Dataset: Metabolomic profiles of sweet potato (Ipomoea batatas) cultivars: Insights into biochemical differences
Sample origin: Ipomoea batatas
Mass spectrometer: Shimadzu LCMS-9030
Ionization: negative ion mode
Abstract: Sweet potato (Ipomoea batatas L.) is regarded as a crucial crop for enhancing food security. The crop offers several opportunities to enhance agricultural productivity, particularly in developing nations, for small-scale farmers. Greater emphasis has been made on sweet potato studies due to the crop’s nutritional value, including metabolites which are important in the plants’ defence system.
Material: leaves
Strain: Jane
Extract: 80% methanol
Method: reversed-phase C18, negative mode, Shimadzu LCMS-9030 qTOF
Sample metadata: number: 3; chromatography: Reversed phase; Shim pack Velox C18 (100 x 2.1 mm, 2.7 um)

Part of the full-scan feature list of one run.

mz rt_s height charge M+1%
718.0907 380 1.1e3 3 84
675.7402 380 1.1e3 - -
721.0750 381 1.2e3 - -
677.0420 381 1.2e3 - -
675.4937 381 2.6e3 - -
676.2408 381 2.5e3 - -
676.5493 381 1.8e3 - -
676.1640 381 1.6e3 - -
713.2411 381 1.5e3 - -
676.5936 381 1.3e3 2 78
721.1776 381 1.0e3 - -
721.8695 381 3.9e3 - -
712.4960 381 3.0e3 - -
713.4903 381 2.7e3 1 44
711.5188 381 2.3e3 - -
676.1945 381 1.8e3 1 53
725.5354 381 1.7e3 - -
676.2936 381 1.4e3 - -
675.5688 381 1.2e3 - -
716.1109 381 1.2e3 3 72
809.1106 381 1.1e3 - -
675.2118 381 1.5e3 - -
721.1392 381 1.3e3 - -
675.2613 382 2.3e3 - -
713.4486 382 1.5e3 - -
858.3451 382 1.5e3 - -
715.4729 382 1.4e3 2 57
718.5962 382 1.1e3 - -
779.3251 382 4.1e3 - -
676.5153 382 2.7e3 - -
711.4684 382 2.3e3 - -
724.0722 382 1.8e3 - -
676.9478 382 1.2e3 - -
675.8770 382 1.1e3 - -
723.7399 382 4.1e3 - -
718.0283 382 1.1e3 - -
796.3037 382 2.4e3 - -
676.1104 382 1.7e3 2 57
677.1299 382 1.2e3 - -
711.6344 382 1.0e3 - -
576.2576 383 3.7e3 1 40
724.5217 383 2.5e3 - -
676.0911 383 1.8e3 - -
564.2564 383 1.5e3 - -
675.3054 383 1.2e3 - -
787.3502 383 2.3e3 - -
591.2588 383 1.8e3 - -
715.2764 383 1.1e3 - -
808.6147 383 1.1e3 - -
717.9876 383 1.1e3 - -
676.6459 383 1.8e3 - -
718.0382 383 1.4e3 3 81
809.0061 383 1.1e3 2 78
676.4981 383 3.3e3 - -
789.5051 383 2.0e3 - -
397.0522 383 1.7e3 - -
723.7972 384 3.3e3 - -
718.2910 384 1.1e3 - -
718.1402 384 1.1e3 - -
807.4779 384 4.3e3 - -
675.5289 384 3.2e3 - -
809.4646 384 1.5e3 - -
785.2314 384 1.0e3 - -
551.2545 384 2.5e3 - -
721.2412 384 1.5e3 - -
794.4408 384 1.3e3 - -
780.2839 384 1.0e3 - -
723.5084 384 3.0e3 - -
721.8576 384 2.6e3 - -
676.1727 384 1.4e3 - -
397.0426 384 1.3e3 - -
721.1751 384 1.2e3 - -
713.1898 384 1.0e3 - -
794.4640 384 1.0e3 - -
791.3026 385 2.6e3 - -
675.2203 385 1.6e3 - -
723.7885 385 2.5e3 - -
821.1858 385 2.3e3 1 42
793.4479 385 1.9e3 - -
784.2324 385 1.4e3 - -
783.3108 385 1.1e3 - -
735.2397 386 2.3e3 - -
721.7429 386 1.5e3 - -
698.3702 386 2.7e3 - -
627.2126 386 2.3e3 - -
574.1889 386 1.2e3 - -
711.4800 386 1.6e3 - -
721.2288 386 1.3e3 - -
724.5202 386 1.2e3 - -
676.5399 386 1.2e3 - -
723.2554 387 1.7e3 - -
724.2715 387 1.3e3 - -
699.3716 387 1.2e3 - -
628.2142 387 1.1e3 - -
734.2402 387 4.1e3 - -
337.1427 387 2.1e3 1 25
301.1663 387 1.4e3 - -
722.0137 387 3.3e3 - -
651.3617 387 1.3e3 - -
723.1342 387 1.2e3 - -
941.5180 387 2.3e3 1 55
721.6579 387 3.0e3 - -
783.2301 388 2.4e3 - -
722.6654 388 2.3e3 - -
722.3173 388 1.4e3 - -
560.3963 388 1.7e3 - -
687.3377 388 1.1e3 - -
556.9690 388 1.1e3 - -
555.1861 389 1.2e3 - -
551.4385 389 1.1e3 - -
550.4450 389 1.1e3 - -
550.8259 389 1.1e3 - -
780.4697 389 1.0e3 - -
253.0931 389 2.0e3 - -
555.1002 389 1.3e3 - -
561.1061 389 3.8e3 - -
277.1519 389 3.6e3 - -
560.6708 389 3.2e3 - -
562.0690 389 2.8e3 - -
561.9244 389 2.7e3 - -
562.0071 389 2.5e3 - -
561.1997 389 2.4e3 - -
561.8968 389 2.1e3 - -
627.3011 389 1.8e3 - -
563.0137 389 1.5e3 - -
561.5510 389 2.5e3 - -
562.9516 389 2.0e3 - -
550.4039 389 2.0e3 2 45
611.2388 389 1.7e3 - -
561.4308 389 1.6e3 - -
563.5289 389 1.3e3 - -
562.2814 389 1.2e3 - -
558.9800 389 1.1e3 - -
557.2109 389 1.1e3 - -
561.4833 390 3.4e3 - -
721.4945 390 2.6e3 - -
561.8449 390 2.2e3 - -
596.2307 390 2.0e3 - -
562.9837 390 1.7e3 - -
554.9929 390 1.4e3 - -
561.7267 390 1.1e3 - -
277.1556 390 3.4e3 - -
559.7596 390 3.2e3 - -
561.1410 390 3.0e3 - -
779.4654 390 2.4e3 - -
562.1116 390 2.2e3 - -
561.5833 390 2.1e3 - -
549.5190 390 1.7e3 - -
562.5806 390 1.5e3 - -
556.6264 390 1.3e3 - -
549.8148 390 1.3e3 - -
556.7162 390 1.2e3 - -
549.6027 390 1.1e3 - -
561.0690 390 4.1e3 3 72
603.3392 390 3.0e3 - -
561.5181 390 2.9e3 - -
561.9470 390 2.2e3 - -
550.4265 390 2.1e3 - -
555.5276 390 1.5e3 3 57
562.3968 390 1.3e3 - -
563.0749 390 1.2e3 - -
557.1078 390 1.2e3 - -
613.3586 390 1.1e3 - -
563.4006 390 1.1e3 - -
560.7811 390 3.2e3 1 51
550.4090 390 2.6e3 2 34
562.5403 390 2.2e3 3 52
550.0348 390 1.1e3 - -
557.3545 390 1.0e3 - -
721.5090 390 3.7e3 - -
551.4319 390 2.6e3 - -
563.1060 390 1.2e3 - -
561.7523 390 1.1e3 - -
558.1773 390 1.1e3 - -
560.7227 391 4.2e3 - -
562.4995 391 2.5e3 - -
549.9301 391 1.1e3 - -
604.3432 391 1.1e3 - -
406.2602 391 1.9e3 1 35
555.2934 391 1.4e3 - -
557.1363 391 1.2e3 - -
562.9133 391 1.9e3 - -
625.2989 391 1.4e3 - -
562.1418 391 1.3e3 - -
564.0490 391 1.1e3 - -
558.8449 391 1.0e3 - -
722.4906 391 1.5e3 - -
563.4851 391 1.3e3 - -
563.4301 391 1.2e3 - -
555.3872 391 1.1e3 2 90
643.2647 391 1.1e3 - -
562.6257 391 1.0e3 - -
561.9762 392 2.8e3 - -
559.1501 392 2.3e3 - -
723.5099 392 2.3e3 - -
564.0104 392 1.1e3 - -
542.2511 392 3.2e3 1 34
738.2274 392 1.7e3 1 65
562.0921 392 1.2e3 - -
723.6652 392 1.1e3 - -
561.1716 392 3.0e3 - -
561.4287 392 2.9e3 - -
549.3943 392 1.6e3 - -
557.1191 392 1.6e3 - -
549.5430 392 1.4e3 - -
556.8114 392 1.1e3 - -
563.1396 392 1.1e3 - -
556.8552 392 1.1e3 - -
551.4068 393 3.4e3 - -
988.5791 393 3.2e3 1 61
513.4462 393 1.2e3 - -
556.9522 393 1.2e3 - -
725.2521 393 1.1e3 - -
564.3228 393 4.3e3 - -
724.5289 393 3.0e3 1 59
737.2254 393 2.7e3 - -
776.3570 393 2.0e3 1 25
574.1882 393 1.6e3 - -
723.6064 393 1.1e3 3 75
773.3733 393 2.2e3 1 39
725.0826 393 1.1e3 - -
555.2599 393 1.1e3 - -
781.3388 393 1.1e3 - -
724.1809 393 1.0e3 - -
792.3734 393 3.1e3 1 30
497.2530 393 1.9e3 - -
559.1960 393 1.7e3 - -
364.2495 393 1.6e3 - -
725.1675 393 1.0e3 3 80
549.4353 394 3.9e3 - -
554.2878 394 2.4e3 - -
559.7437 394 2.0e3 - -
635.2487 394 1.9e3 - -
527.4165 394 1.6e3 - -
991.5832 394 1.4e3 - -
724.3285 394 1.4e3 - -
563.4561 394 1.3e3 - -
550.3925 394 1.3e3 - -
778.3025 394 1.1e3 - -
779.3041 394 1.8e3 1 46
724.0813 394 1.4e3 - -
724.6791 394 1.1e3 - -
562.5994 394 1.1e3 - -
773.1789 394 2.7e3 1 64
520.2598 394 2.3e3 - -
740.3722 394 1.5e3 - -
724.7108 394 1.2e3 - -
627.2133 394 1.1e3 - -
630.3037 394 3.4e3 - -
559.9706 394 2.1e3 - -
540.2364 394 2.0e3 - -
723.7011 394 1.4e3 3 70
723.6235 394 1.2e3 - -
535.3129 395 3.4e3 1 38
648.2628 395 2.7e3 1 41
474.3817 395 1.1e3 - -
527.2543 395 3.3e3 1 36
550.4338 395 2.1e3 - -
132.9230 395 1.6e3 - -
614.2884 395 1.5e3 - -
527.4240 395 1.4e3 - -
774.3747 395 1.4e3 - -
565.3228 395 1.1e3 - -
723.5666 395 2.6e3 - -
723.5265 395 2.5e3 - -
608.2269 395 1.4e3 1 60
518.3797 395 1.3e3 - -
631.3077 395 1.2e3 - -
560.8695 395 3.7e3 - -
724.3028 395 1.0e3 - -
563.2650 396 1.1e3 1 48
539.2541 396 1.8e3 - -
723.6529 396 1.2e3 - -
549.5602 396 1.1e3 - -
100.9331 396 3.9e3 - -
561.6284 396 1.4e3 - -
724.4916 396 1.2e3 - -
560.8930 396 4.1e3 - -
559.8758 396 3.7e3 - -
550.4018 396 1.8e3 - -
550.4426 396 1.5e3 - -
563.0439 396 1.4e3 - -
552.4109 396 1.3e3 - -
643.2685 396 1.1e3 - -
560.1391 397 2.9e3 - -
559.7598 397 2.3e3 - -
577.5306 397 2.2e3 - -
559.2320 397 2.0e3 - -
549.4033 397 1.8e3 - -
562.1044 397 1.5e3 - -
556.9898 397 1.1e3 - -
513.4169 397 1.3e3 - -
550.6786 397 1.2e3 - -
117.9281 397 1.2e3 - -
556.7372 397 1.1e3 - -
578.0973 397 1.3e3 - -
577.9377 397 1.4e3 - -
559.9711 397 2.7e3 - -
811.4686 397 1.1e3 - -
550.4077 397 1.1e3 - -
593.4097 398 4.0e3 - -
713.2447 398 2.7e3 - -
575.4495 398 1.3e3 - -
134.8943 398 3.6e3 - -
593.4243 398 2.6e3 - -
635.2315 398 2.3e3 - -
576.6489 398 1.9e3 - -
575.3537 398 1.6e3 - -
561.2232 398 1.5e3 - -
576.9307 398 1.2e3 - -
662.2593 398 1.5e3 - -
136.8914 398 1.4e3 - -
573.1202 398 1.2e3 - -
602.2178 398 1.1e3 - -
576.9759 399 3.3e3 - -
579.8426 399 4.3e3 - -
575.1801 399 2.2e3 - -
574.5689 399 2.0e3 - -
603.1679 399 1.9e3 - -
574.9150 399 1.7e3 - -
575.0390 399 1.6e3 - -
573.8298 399 1.2e3 - -
576.6231 399 1.2e3 - -
596.2849 399 2.5e3 - -
574.5933 399 2.0e3 - -
574.7503 399 1.3e3 3 141
573.0819 399 1.1e3 - -
575.3814 400 2.3e3 - -
559.7587 400 2.2e3 2 75
560.5759 400 2.0e3 - -
581.1232 400 1.7e3 - -
576.4285 400 1.7e3 - -
573.1412 400 1.4e3 - -
572.7576 400 1.2e3 - -
576.5961 400 1.1e3 - -
593.5665 400 1.0e3 - -
713.1589 400 3.8e3 1 55
578.6735 400 3.8e3 - -
594.3935 400 2.8e3 - -
560.0477 400 2.8e3 - -
576.8866 400 2.5e3 - -
560.1407 400 2.3e3 - -
559.8556 400 2.2e3 - -
576.8498 400 1.7e3 - -
594.4518 400 1.3e3 - -
560.1820 400 1.2e3 - -
574.5283 400 1.8e3 - -
581.9670 400 1.8e3 - -
574.1493 400 1.7e3 - -
574.8716 400 1.6e3 - -
593.1685 400 1.6e3 - -
576.4872 400 1.3e3 - -
580.7789 400 1.3e3 1 58
574.0263 400 1.2e3 - -
575.0661 400 2.6e3 - -
576.2250 400 1.8e3 - -
575.7396 400 1.6e3 - -
575.8246 400 1.6e3 - -
580.8106 400 1.4e3 - -
576.4673 400 1.3e3 - -
573.5528 400 1.2e3 - -
594.8153 400 1.1e3 - -
574.2276 400 1.1e3 - -
680.1983 401 2.4e3 - -
574.8250 401 1.6e3 - -
573.7101 401 1.5e3 - -
564.3211 401 1.3e3 - -
559.5953 401 1.1e3 - -
560.5167 401 2.0e3 - -
575.4293 401 1.8e3 - -
594.4203 401 1.8e3 - -
559.8290 401 1.7e3 - -
573.3124 401 1.7e3 - -
560.6061 401 1.6e3 - -
573.0896 401 1.5e3 - -
574.6267 401 1.4e3 3 108
573.0380 401 1.2e3 - -
594.0594 401 1.2e3 - -
581.8951 401 1.1e3 - -
593.7809 401 1.1e3 - -
594.1932 401 1.1e3 - -
560.4435 401 3.7e3 - -
580.4759 401 3.4e3 - -
559.9096 401 1.1e3 - -
580.5115 401 2.7e3 3 61
579.7057 401 2.4e3 - -
575.4522 401 1.9e3 - -
581.5526 401 1.9e3 - -
575.0019 401 1.7e3 3 85
573.5197 401 1.6e3 - -
581.9294 401 1.2e3 - -
573.9875 401 1.2e3 3 113
593.8399 401 1.0e3 - -
579.8008 402 4.2e3 - -
579.5732 402 3.5e3 - -
695.2022 402 2.4e3 1 29
576.1165 402 2.3e3 - -
579.6237 402 2.0e3 - -
580.1996 402 1.9e3 2 62
581.0929 402 1.9e3 2 85
